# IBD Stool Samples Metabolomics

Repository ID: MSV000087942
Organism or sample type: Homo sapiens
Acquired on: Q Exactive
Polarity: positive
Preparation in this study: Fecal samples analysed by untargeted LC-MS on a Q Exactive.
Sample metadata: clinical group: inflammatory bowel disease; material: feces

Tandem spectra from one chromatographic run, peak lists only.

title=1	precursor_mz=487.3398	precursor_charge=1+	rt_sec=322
                  No.                    mz    Relative intensity
=================================================================
                    1                51.045                    58
                    2                54.964                    61
                    3                64.946                    59
                    4                69.070                    62
                    5                69.098                    71
                    6                80.948                   168
                    7                90.977                   232
                    8                91.889                   164
                    9                97.046                    70
                   10               155.157                    60
                   11               158.965                    59
                   12               211.003                    67
                   13               216.923                   135
                   14               226.951                   109
                   15               231.973                    61
                   16               337.271                   116
                   17               348.294                    59
                   18               487.339                   999
END

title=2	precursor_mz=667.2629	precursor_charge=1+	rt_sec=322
                  No.                    mz    Relative intensity
=================================================================
                    1                54.946                    45
                    2                55.083                    43
                    3                57.902                    45
                    4                91.890                    51
                    5               177.103                    63
                    6               297.123                   386
                    7               298.127                    59
                    8               356.837                    67
                    9               464.219                   999
                   10               465.223                   310
                   11               523.993                    62
                   12               536.409                    55
                   13               544.729                    56
                   14               551.546                    54
END

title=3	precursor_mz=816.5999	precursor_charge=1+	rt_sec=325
                  No.                    mz    Relative intensity
=================================================================
                    1                63.029                    63
                    2               153.005                    77
                    3               167.136                    77
                    4               218.966                    73
                    5               313.103                    82
                    6               321.805                    90
                    7               337.253                   145
                    8               355.263                   999
                    9               356.267                   289
                   10               373.275                   200
                   11               374.278                   106
                   12               382.909                    99
                   13               502.405                    78
                   14               528.954                   102
                   15               772.800                    84
END

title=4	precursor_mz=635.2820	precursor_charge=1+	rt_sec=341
                  No.                    mz    Relative intensity
=================================================================
                    1                73.028                    67
                    2                95.122                    66
                    3               101.984                    67
                    4               164.908                    62
                    5               211.059                    92
                    6               212.066                   120
                    7               224.066                   999
                    8               225.070                   181
                    9               335.134                   954
                   10               336.138                   139
                   11               347.135                   282
                   12               356.067                    76
                   13               372.696                    79
                   14               448.660                    75
                   15               466.862                    78
                   16               469.147                    73
                   17               555.543                    92
END

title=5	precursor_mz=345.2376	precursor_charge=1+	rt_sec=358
                  No.                    mz    Relative intensity
=================================================================
                    1                91.890                     7
                    2               165.091                    16
                    3               345.238                   999
END

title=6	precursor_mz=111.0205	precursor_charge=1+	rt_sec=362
                  No.                    mz    Relative intensity
=================================================================
                    1                55.055                    27
                    2                58.066                    41
                    3                69.045                    36
                    4                69.070                    29
                    5                70.065                   109
                    6                72.937                    22
                    7                77.999                    39
                    8                82.065                    43
                    9                83.049                    33
                   10                83.061                    21
                   11                87.004                   534
                   12                88.004                   999
                   13                89.002                   437
                   14                93.070                    21
                   15                96.009                    66
                   16                97.010                   724
                   17                98.007                   359
                   18               106.015                    24
END

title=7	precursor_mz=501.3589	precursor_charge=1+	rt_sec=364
                  No.                    mz    Relative intensity
=================================================================
                    1                51.074                    42
                    2                78.096                    50
                    3                80.948                    56
                    4                90.977                    87
                    5                93.070                    60
                    6                95.085                    68
                    7               109.101                    61
                    8               129.161                    54
                    9               149.096                    56
                   10               161.082                    62
                   11               178.949                    60
                   12               212.101                    62
                   13               215.943                    59
                   14               287.274                    62
                   15               492.096                    65
                   16               501.357                   999
END

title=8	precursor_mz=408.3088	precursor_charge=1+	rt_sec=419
                  No.                    mz    Relative intensity
=================================================================
                    1                81.019                   999
                    2                89.060                    98
                    3                94.026                   295
                    4               108.042                    86
                    5               122.058                    63
                    6               136.074                    86
                    7               150.089                   130
                    8               164.105                   170
                    9               178.121                   138
                   10               192.136                   108
                   11               195.123                   101
                   12               206.152                   129
                   13               220.167                    55
                   14               221.175                   194
                   15               236.163                    57
                   16               250.178                   588
                   17               251.181                   103
                   18               266.173                   134
END

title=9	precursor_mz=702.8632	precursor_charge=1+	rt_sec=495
                  No.                    mz    Relative intensity
=================================================================
                    1                90.977                   444
                    2               158.964                   548
                    3               226.952                   999
                    4               227.955                    21
                    5               294.940                    25
                    6               362.927                   137
END

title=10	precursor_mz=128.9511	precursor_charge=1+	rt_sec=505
                  No.                    mz    Relative intensity
=================================================================
                    1                77.999                    87
                    2                86.007                    63
                    3                87.004                   999
                    4                96.009                   108
                    5               111.968                    40
                    6               112.967                    30
                    7               113.964                   635
END
